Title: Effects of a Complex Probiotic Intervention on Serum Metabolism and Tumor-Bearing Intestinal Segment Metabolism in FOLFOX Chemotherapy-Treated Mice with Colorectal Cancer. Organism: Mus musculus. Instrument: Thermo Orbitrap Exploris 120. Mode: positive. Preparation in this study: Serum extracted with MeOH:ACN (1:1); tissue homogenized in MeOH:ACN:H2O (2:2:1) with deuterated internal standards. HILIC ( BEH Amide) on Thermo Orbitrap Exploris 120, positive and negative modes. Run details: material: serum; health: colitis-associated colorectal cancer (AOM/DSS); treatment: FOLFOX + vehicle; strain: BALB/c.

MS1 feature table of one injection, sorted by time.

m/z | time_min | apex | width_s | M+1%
795.569 | 0.59 | 2.0e6 | 3 | -
196.652 | 0.59 | 1.0e6 | 5 | -
87.398 | 0.60 | 2.8e6 | 5 | -
828.612 | 0.60 | 2.6e6 | 5 | -
87.736 | 0.60 | 2.2e6 | 6 | -
785.082 | 0.60 | 1.4e6 | 4 | -
87.623 | 0.61 | 3.1e6 | 4 | -
85.843 | 0.61 | 2.3e6 | 4 | -
84.062 | 0.61 | 1.7e6 | 4 | -
718.575 | 0.61 | 1.7e6 | 7 | -
754.540 | 0.61 | 1.3e6 | 3 | -
88.503 | 0.61 | 1.1e6 | 3 | -
193.098 | 0.61 | 1.1e6 | 4 | -
189.645 | 0.62 | 2.5e6 | 4 | -
86.728 | 0.62 | 2.3e6 | 3 | -
771.066 | 0.62 | 2.1e6 | 3 | 149
766.534 | 0.62 | 2.1e6 | 5 | -
728.561 | 0.62 | 1.9e6 | 7 | -
189.767 | 0.62 | 1.8e6 | 3 | -
700.527 | 0.62 | 1.7e6 | 3 | -
190.148 | 0.62 | 1.4e6 | 3 | -
751.545 | 0.62 | 1.2e6 | 7 | -
86.840 | 0.62 | 1.1e6 | 5 | -
190.019 | 0.62 | 1.0e6 | 3 | -
189.639 | 0.62 | 1.0e6 | 3 | -
189.894 | 0.62 | 9.1e5 | 3 | -
652.407 | 0.62 | 9.0e5 | 4 | -
81.731 | 0.63 | 2.8e6 | 4 | -
784.078 | 0.63 | 2.1e6 | 4 | -
608.386 | 0.63 | 1.0e6 | 8 | -
82.729 | 0.63 | 9.4e5 | 4 | -
720.554 | 0.64 | 2.8e6 | 4 | 57
800.576 | 0.64 | 1.2e6 | 3 | -
742.537 | 0.65 | 2.4e6 | 5 | 47
750.604 | 0.65 | 2.2e6 | 4 | -
730.575 | 0.65 | 2.0e6 | 7 | 32
398.761 | 0.65 | 1.4e6 | 3 | -
428.777 | 0.65 | 9.9e5 | 3 | 69
86.060 | 0.66 | 3.1e6 | 3 | -
718.537 | 0.66 | 2.5e6 | 6 | 42
774.563 | 0.66 | 2.2e6 | 4 | 48
529.530 | 0.66 | 1.3e6 | 3 | -
266.186 | 0.66 | 1.2e6 | 7 | -
701.558 | 0.66 | 9.3e5 | 4 | -
823.604 | 0.66 | 7.4e5 | 5 | 82
358.228 | 0.66 | 4.8e5 | 3 | -
412.778 | 0.66 | 4.6e5 | 2 | -
78.175 | 0.66 | 4.5e5 | 7 | -
150.058 | 0.67 | 2.8e6 | 5 | 12
86.096 | 0.67 | 2.0e6 | 3 | -
258.279 | 0.67 | 2.0e6 | 4 | 15
309.109 | 0.67 | 1.2e6 | 8 | -
573.555 | 0.67 | 1.1e6 | 3 | -
866.625 | 0.67 | 1.1e6 | 5 | 77
90.091 | 0.67 | 7.5e5 | 43 | -
617.583 | 0.67 | 6.3e5 | 3 | -
845.531 | 0.67 | 5.8e5 | 9 | -
429.373 | 0.67 | 4.1e5 | 23 | -
310.222 | 0.67 | 3.9e5 | 3 | -
689.558 | 0.67 | 3.7e5 | 9 | -
172.040 | 0.67 | 3.7e5 | 3 | -
97.076 | 0.67 | 3.6e5 | 34 | -
212.118 | 0.67 | 3.3e5 | 4 | -
802.593 | 0.68 | 2.1e6 | 7 | 53
826.599 | 0.68 | 1.1e6 | 5 | 48
799.603 | 0.68 | 5.3e5 | 6 | -
242.284 | 0.68 | 5.2e5 | 3 | -
870.653 | 0.68 | 4.1e5 | 3 | -
755.575 | 0.68 | 3.9e5 | 3 | -
241.093 | 0.68 | 3.1e5 | 3 | -
796.622 | 0.68 | 2.6e5 | 6 | -
482.123 | 0.68 | 2.3e5 | 5 | -
288.253 | 0.68 | 2.3e5 | 12 | -
274.274 | 0.70 | 3.2e6 | 5 | 17
836.548 | 0.70 | 1.0e6 | 4 | 48
252.126 | 0.70 | 7.1e5 | 6 | -
99.055 | 0.70 | 6.8e5 | 9 | -
72.081 | 0.70 | 5.3e5 | 36 | -
244.263 | 0.70 | 4.1e5 | 5 | -
400.306 | 0.70 | 3.7e5 | 3 | -
627.534 | 0.70 | 3.3e5 | 22 | -
729.595 | 0.70 | 3.2e5 | 7 | -
401.262 | 0.70 | 3.2e5 | 7 | -
661.606 | 0.70 | 3.1e5 | 3 | -
89.843 | 0.70 | 2.7e5 | 7 | -
857.588 | 0.70 | 2.7e5 | 18 | -
854.623 | 0.70 | 2.7e5 | 5 | -
199.180 | 0.70 | 2.4e5 | 40 | -
501.306 | 0.70 | 2.3e5 | 9 | -
421.259 | 0.70 | 1.8e5 | 5 | -
842.625 | 0.71 | 1.1e6 | 5 | 44
795.570 | 0.71 | 7.1e5 | 7 | -
318.300 | 0.71 | 6.8e5 | 5 | -
848.558 | 0.71 | 6.5e5 | 7 | -
279.083 | 0.71 | 5.6e5 | 5 | -
826.562 | 0.71 | 5.1e5 | 20 | -
872.558 | 0.71 | 5.0e5 | 11 | 43
149.023 | 0.71 | 4.9e5 | 66 | -
864.573 | 0.71 | 3.5e5 | 4 | 82
818.592 | 0.71 | 3.3e5 | 3 | -
846.538 | 0.71 | 3.0e5 | 7 | -
102.091 | 0.71 | 2.3e5 | 31 | -
331.190 | 0.71 | 2.1e5 | 10 | -
443.272 | 0.71 | 2.0e5 | 9 | -
200.237 | 0.72 | 8.6e5 | 4 | -
99.092 | 0.72 | 6.9e5 | 21 | -
279.159 | 0.72 | 5.3e5 | 43 | -
113.071 | 0.72 | 5.3e5 | 5 | -
712.454 | 0.72 | 5.2e5 | 7 | -
511.303 | 0.72 | 4.5e5 | 15 | -
172.087 | 0.72 | 3.9e5 | 30 | -
146.060 | 0.72 | 3.5e5 | 28 | -
252.159 | 0.72 | 2.7e5 | 7 | -
568.341 | 0.72 | 2.0e5 | 13 | -
176.090 | 0.72 | 1.3e5 | 7 | -
226.180 | 0.73 | 2.0e6 | 4 | 13
300.290 | 0.73 | 9.3e5 | 4 | 18
266.173 | 0.73 | 4.7e5 | 4 | -
198.185 | 0.73 | 4.2e5 | 3 | -
180.175 | 0.73 | 4.1e5 | 3 | -
856.583 | 0.73 | 3.9e5 | 27 | -
829.556 | 0.73 | 3.8e5 | 21 | -
170.079 | 0.73 | 3.5e5 | 29 | -
524.371 | 0.73 | 3.1e5 | 23 | -
496.421 | 0.73 | 3.0e5 | 33 | -
132.102 | 0.73 | 2.9e5 | 32 | -
411.322 | 0.73 | 2.6e5 | 9 | -
714.468 | 0.73 | 2.5e5 | 6 | -
540.447 | 0.73 | 2.4e5 | 44 | -
191.023 | 0.73 | 2.3e5 | 4 | -
521.337 | 0.73 | 2.0e5 | 4 | -
234.149 | 0.73 | 1.9e5 | 3 | -
423.276 | 0.73 | 1.9e5 | 8 | -
274.201 | 0.73 | 1.9e5 | 3 | -
831.570 | 0.73 | 1.8e5 | 8 | -
228.196 | 0.73 | 1.8e5 | 28 | -
199.108 | 0.73 | 1.5e5 | 3 | -
339.289 | 0.73 | 1.5e5 | 11 | -
858.591 | 0.73 | 1.4e5 | 4 | -
244.191 | 0.74 | 2.0e6 | 4 | 13
173.071 | 0.74 | 1.9e6 | 26 | -
218.092 | 0.74 | 1.6e6 | 28 | 13
171.092 | 0.74 | 7.1e5 | 20 | -
177.066 | 0.74 | 6.1e5 | 24 | -
500.305 | 0.74 | 5.5e5 | 10 | -
81.045 | 0.74 | 4.4e5 | 31 | -
493.293 | 0.74 | 3.5e5 | 15 | -
325.104 | 0.74 | 3.2e5 | 4 | -
135.044 | 0.74 | 2.6e5 | 27 | -
207.076 | 0.74 | 2.3e5 | 15 | -
920.588 | 0.74 | 2.3e5 | 22 | -
533.287 | 0.74 | 2.1e5 | 15 | -
174.128 | 0.74 | 2.1e5 | 31 | -
464.283 | 0.74 | 1.9e5 | 9 | -
536.166 | 0.74 | 1.7e5 | 27 | -
883.518 | 0.74 | 1.6e5 | 13 | -
557.287 | 0.74 | 1.6e5 | 6 | -
854.557 | 0.74 | 1.5e5 | 17 | -
167.074 | 0.74 | 1.5e5 | 3 | -
672.526 | 0.74 | 1.5e5 | 29 | -
464.181 | 0.74 | 1.5e5 | 5 | -
515.277 | 0.74 | 1.2e5 | 6 | -
108.056 | 0.75 | 2.3e6 | 29 | 6
286.090 | 0.75 | 1.6e6 | 6 | 14
83.060 | 0.75 | 7.8e5 | 40 | -
264.108 | 0.75 | 7.7e5 | 6 | -
167.093 | 0.75 | 7.3e5 | 5 | -
168.065 | 0.75 | 6.9e5 | 9 | -
126.055 | 0.75 | 6.5e5 | 6 | -
122.071 | 0.75 | 6.0e5 | 29 | -
130.086 | 0.75 | 6.0e5 | 8 | -
158.060 | 0.75 | 6.0e5 | 29 | -
137.071 | 0.75 | 5.2e5 | 19 | -
246.133 | 0.75 | 4.8e5 | 7 | -
140.082 | 0.75 | 4.4e5 | 5 | -
154.053 | 0.75 | 3.9e5 | 3 | -
251.077 | 0.75 | 3.9e5 | 4 | -
228.087 | 0.75 | 3.8e5 | 6 | -
170.071 | 0.75 | 3.7e5 | 28 | -
149.071 | 0.75 | 3.7e5 | 26 | -
84.044 | 0.75 | 3.5e5 | 31 | -
147.055 | 0.75 | 3.0e5 | 27 | -
150.055 | 0.75 | 2.8e5 | 31 | -
137.046 | 0.75 | 2.7e5 | 5 | -
148.060 | 0.75 | 2.1e5 | 29 | -
92.037 | 0.75 | 1.9e5 | 55 | -
219.076 | 0.75 | 1.9e5 | 22 | -
189.066 | 0.75 | 1.9e5 | 29 | -
174.079 | 0.75 | 1.5e5 | 15 | -
162.055 | 0.75 | 1.4e5 | 23 | -
893.562 | 0.75 | 1.4e5 | 10 | -
228.123 | 0.75 | 1.3e5 | 4 | -
169.076 | 0.76 | 3.0e6 | 32 | -
88.076 | 0.76 | 1.9e6 | 29 | -
125.071 | 0.76 | 1.7e6 | 25 | -
302.064 | 0.76 | 9.8e5 | 6 | -
175.086 | 0.76 | 9.6e5 | 31 | -
171.149 | 0.76 | 7.2e5 | 46 | -
272.186 | 0.76 | 6.7e5 | 11 | -
122.081 | 0.76 | 6.1e5 | 32 | -
167.081 | 0.76 | 5.8e5 | 25 | -
509.288 | 0.76 | 5.4e5 | 17 | 34
245.095 | 0.76 | 5.0e5 | 5 | -
191.082 | 0.76 | 4.7e5 | 31 | -
85.076 | 0.76 | 4.5e5 | 26 | -
110.071 | 0.76 | 4.2e5 | 32 | -
97.040 | 0.76 | 4.1e5 | 29 | -
344.316 | 0.76 | 3.3e5 | 4 | -
881.505 | 0.76 | 3.1e5 | 13 | -
570.458 | 0.76 | 3.1e5 | 44 | -
121.032 | 0.76 | 3.1e5 | 5 | -
307.108 | 0.76 | 2.8e5 | 21 | -
138.055 | 0.76 | 2.5e5 | 6 | -
186.076 | 0.76 | 2.1e5 | 7 | -
188.082 | 0.76 | 2.1e5 | 28 | -
128.071 | 0.76 | 2.0e5 | 23 | -
337.274 | 0.76 | 1.9e5 | 15 | -
291.113 | 0.76 | 1.7e5 | 21 | -
270.113 | 0.76 | 1.6e5 | 24 | -
106.040 | 0.76 | 1.5e5 | 24 | -
166.050 | 0.76 | 1.3e5 | 15 | -
309.166 | 0.76 | 1.3e5 | 4 | -
206.066 | 0.76 | 1.2e5 | 22 | -
242.175 | 0.77 | 1.0e6 | 6 | 20
767.540 | 0.77 | 4.5e5 | 13 | -
181.097 | 0.77 | 4.3e5 | 5 | -
465.286 | 0.77 | 2.7e5 | 7 | -
372.274 | 0.77 | 2.1e5 | 7 | -
771.486 | 0.77 | 2.1e5 | 13 | -
909.533 | 0.77 | 2.0e5 | 13 | -
245.157 | 0.77 | 1.7e5 | 4 | -
100.112 | 0.77 | 1.6e5 | 27 | -
186.066 | 0.77 | 1.5e5 | 29 | -
790.560 | 0.78 | 3.0e5 | 7 | -
72.044 | 0.78 | 2.1e5 | 25 | -
865.528 | 0.78 | 2.0e5 | 13 | -
246.243 | 0.78 | 1.9e5 | 5 | -
818.632 | 0.78 | 1.5e5 | 8 | -
192.048 | 0.80 | 2.4e6 | 5 | 10
139.050 | 0.80 | 6.5e5 | 5 | -
289.031 | 0.80 | 4.4e5 | 5 | -
820.639 | 0.80 | 2.7e5 | 10 | 49
124.087 | 0.80 | 2.6e5 | 27 | -
221.092 | 0.80 | 2.3e5 | 21 | -
282.120 | 0.80 | 1.7e5 | 3 | -
385.306 | 0.80 | 1.7e5 | 17 | -
260.186 | 0.80 | 1.7e5 | 4 | -
1074.626 | 0.80 | 1.5e5 | 3 | -
487.299 | 0.80 | 1.3e5 | 7 | -
209.074 | 0.81 | 1.2e6 | 6 | 16
173.067 | 0.81 | 4.7e5 | 6 | -
118.086 | 0.81 | 2.6e5 | 36 | -
326.987 | 0.81 | 2.3e5 | 6 | -
678.470 | 0.81 | 1.9e5 | 15 | -
88.051 | 0.81 | 1.7e5 | 25 | -
789.551 | 0.81 | 1.6e5 | 9 | -
485.288 | 0.81 | 1.2e5 | 15 | -
186.222 | 0.82 | 1.1e6 | 63 | 15
308.140 | 0.82 | 3.4e5 | 5 | -
311.013 | 0.82 | 2.7e5 | 5 | -
294.170 | 0.82 | 2.1e5 | 3 | -
882.507 | 0.82 | 1.2e5 | 9 | -
867.543 | 0.82 | 1.1e5 | 20 | -
770.483 | 0.83 | 4.0e5 | 15 | -
317.212 | 0.83 | 2.3e5 | 14 | -
416.301 | 0.83 | 2.1e5 | 8 | -
467.301 | 0.83 | 1.3e5 | 7 | -
512.306 | 0.83 | 1.2e5 | 7 | -
772.495 | 0.83 | 1.0e5 | 4 | -
527.435 | 0.83 | 1.0e5 | 20 | -
312.217 | 0.83 | 9.6e4 | 7 | -
95.060 | 0.83 | 9.1e4 | 8 | -
237.148 | 0.84 | 2.2e5 | 11 | -
188.201 | 0.84 | 2.0e5 | 6 | -
519.405 | 0.84 | 1.9e5 | 3 | -
175.050 | 0.84 | 1.7e5 | 25 | -
686.439 | 0.84 | 1.5e5 | 9 | -
152.071 | 0.84 | 1.4e5 | 22 | -
417.118 | 0.84 | 1.4e5 | 5 | -
139.123 | 0.84 | 1.3e5 | 26 | -
283.175 | 0.84 | 1.2e5 | 19 | -
644.495 | 0.84 | 8.7e4 | 19 | -
175.082 | 0.85 | 9.4e5 | 5 | -
144.982 | 0.85 | 7.4e5 | 26 | -
103.050 | 0.85 | 4.3e5 | 5 | -
257.059 | 0.85 | 4.3e5 | 5 | -
333.206 | 0.85 | 3.8e5 | 3 | -
180.088 | 0.85 | 2.9e5 | 5 | -
235.119 | 0.85 | 2.6e5 | 7 | -
115.050 | 0.85 | 1.9e5 | 5 | -
209.023 | 0.85 | 1.8e5 | 8 | -
85.040 | 0.85 | 1.6e5 | 4 | -
289.183 | 0.85 | 1.6e5 | 8 | -
132.987 | 0.85 | 1.4e5 | 9 | -
907.529 | 0.85 | 1.3e5 | 19 | -
123.055 | 0.85 | 1.2e5 | 7 | -
120.081 | 0.85 | 1.0e5 | 9 | -
409.307 | 0.85 | 9.8e4 | 10 | -
388.270 | 0.85 | 9.4e4 | 3 | -
197.064 | 0.86 | 7.9e5 | 5 | -
140.118 | 0.86 | 4.5e5 | 36 | -
750.565 | 0.86 | 3.0e5 | 12 | 46
213.038 | 0.86 | 2.2e5 | 4 | -
227.994 | 0.86 | 1.0e5 | 10 | -
127.087 | 0.86 | 9.1e4 | 16 | -
185.071 | 0.86 | 8.6e4 | 12 | -
87.055 | 0.87 | 2.8e5 | 31 | -
74.099 | 0.87 | 8.7e4 | 3 | -
202.217 | 0.88 | 1.7e6 | 7 | 16
191.077 | 0.88 | 6.8e5 | 4 | -
88.039 | 0.88 | 2.4e5 | 5 | -
246.170 | 0.88 | 2.3e5 | 4 | -
148.072 | 0.88 | 2.3e5 | 4 | -
102.055 | 0.88 | 1.8e5 | 27 | -
131.045 | 0.88 | 1.7e5 | 3 | -
292.158 | 0.88 | 1.4e5 | 19 | -
239.164 | 0.88 | 1.3e5 | 4 | -
326.080 | 0.88 | 1.2e5 | 9 | -
391.210 | 0.88 | 1.1e5 | 15 | -
430.377 | 0.88 | 1.1e5 | 19 | -
133.079 | 0.88 | 1.0e5 | 21 | -
213.059 | 0.89 | 1.3e6 | 5 | -
154.097 | 0.89 | 5.7e5 | 7 | -
229.033 | 0.89 | 4.9e5 | 5 | -
393.225 | 0.89 | 2.7e5 | 9 | -
85.028 | 0.89 | 2.0e5 | 50 | -
143.081 | 0.89 | 2.0e5 | 17 | -
253.093 | 0.89 | 1.9e5 | 5 | -
473.267 | 0.89 | 1.5e5 | 16 | -
794.620 | 0.89 | 1.1e5 | 7 | -
162.076 | 0.89 | 1.1e5 | 17 | -
176.090 | 0.89 | 9.8e4 | 7 | -
89.843 | 0.89 | 7.3e4 | 5 | -
902.577 | 0.91 | 5.9e5 | 32 | 58
146.980 | 0.91 | 3.7e5 | 25 | -
491.277 | 0.91 | 3.6e5 | 17 | -
258.109 | 0.91 | 2.1e5 | 4 | -
772.533 | 0.91 | 1.4e5 | 7 | -
137.107 | 0.91 | 1.3e5 | 23 | -
438.105 | 0.91 | 1.1e5 | 9 | -
407.184 | 0.91 | 1.0e5 | 9 | -
923.506 | 0.91 | 9.4e4 | 12 | -
341.073 | 0.92 | 5.2e5 | 4 | -
300.254 | 0.92 | 4.1e5 | 5 | -
822.539 | 0.92 | 2.9e5 | 18 | -
258.984 | 0.92 | 2.3e5 | 6 | -
472.997 | 0.92 | 2.0e5 | 5 | -
274.958 | 0.92 | 1.9e5 | 5 | -
306.124 | 0.92 | 1.9e5 | 27 | -
531.270 | 0.92 | 1.8e5 | 15 | -
287.078 | 0.92 | 1.7e5 | 26 | -
329.140 | 0.92 | 1.6e5 | 19 | -
379.029 | 0.92 | 1.4e5 | 3 | -
725.562 | 0.92 | 1.4e5 | 23 | -
456.116 | 0.92 | 1.3e5 | 15 | -
850.568 | 0.92 | 1.2e5 | 10 | -
279.232 | 0.92 | 9.7e4 | 9 | -
88.503 | 0.92 | 8.2e4 | 5 | -
137.046 | 0.93 | 8.4e5 | 6 | -
145.076 | 0.93 | 7.6e5 | 6 | -
457.023 | 0.93 | 7.1e5 | 5 | 14
120.065 | 0.93 | 5.1e5 | 27 | -
441.049 | 0.93 | 4.7e5 | 5 | -
222.058 | 0.93 | 3.4e5 | 7 | -
596.416 | 0.93 | 2.3e5 | 17 | 41
650.440 | 0.93 | 1.7e5 | 19 | -
353.231 | 0.93 | 1.5e5 | 20 | -
390.156 | 0.93 | 1.1e5 | 13 | -
246.134 | 0.93 | 1.0e5 | 10 | -
243.010 | 0.93 | 1.0e5 | 4 | -
327.202 | 0.93 | 9.9e4 | 15 | -
107.049 | 0.93 | 9.1e4 | 6 | -
364.142 | 0.93 | 7.6e4 | 5 | -
130.159 | 0.94 | 2.6e6 | 4 | 9
178.071 | 0.94 | 4.3e5 | 31 | -
70.029 | 0.94 | 1.5e5 | 26 | -
547.244 | 0.94 | 1.4e5 | 9 | -
852.645 | 0.94 | 7.4e4 | 7 | -
90.055 | 0.95 | 3.2e5 | 31 | -
268.083 | 0.95 | 1.7e5 | 7 | -
467.277 | 0.95 | 9.2e4 | 11 | -
150.112 | 0.96 | 2.3e6 | 4 | -
883.514 | 0.96 | 8.5e4 | 7 | -
187.071 | 0.96 | 7.5e4 | 8 | -
283.104 | 0.97 | 1.1e6 | 5 | 10
321.060 | 0.97 | 8.7e5 | 6 | 13
305.086 | 0.97 | 5.4e5 | 6 | -
431.266 | 0.97 | 2.1e5 | 9 | -
194.139 | 0.97 | 2.1e5 | 3 | -
226.069 | 0.97 | 1.0e5 | 3 | -
151.061 | 0.98 | 1.5e6 | 6 | 6
283.094 | 0.98 | 5.8e5 | 9 | -
138.055 | 0.98 | 5.2e5 | 5 | -
186.076 | 0.98 | 4.7e5 | 5 | -
218.211 | 0.98 | 3.8e5 | 6 | -
310.222 | 0.98 | 1.2e5 | 3 | -
231.088 | 0.98 | 1.2e5 | 17 | -
312.253 | 0.98 | 1.1e5 | 8 | -
98.060 | 0.98 | 1.0e5 | 6 | -
757.588 | 0.98 | 1.0e5 | 9 | -
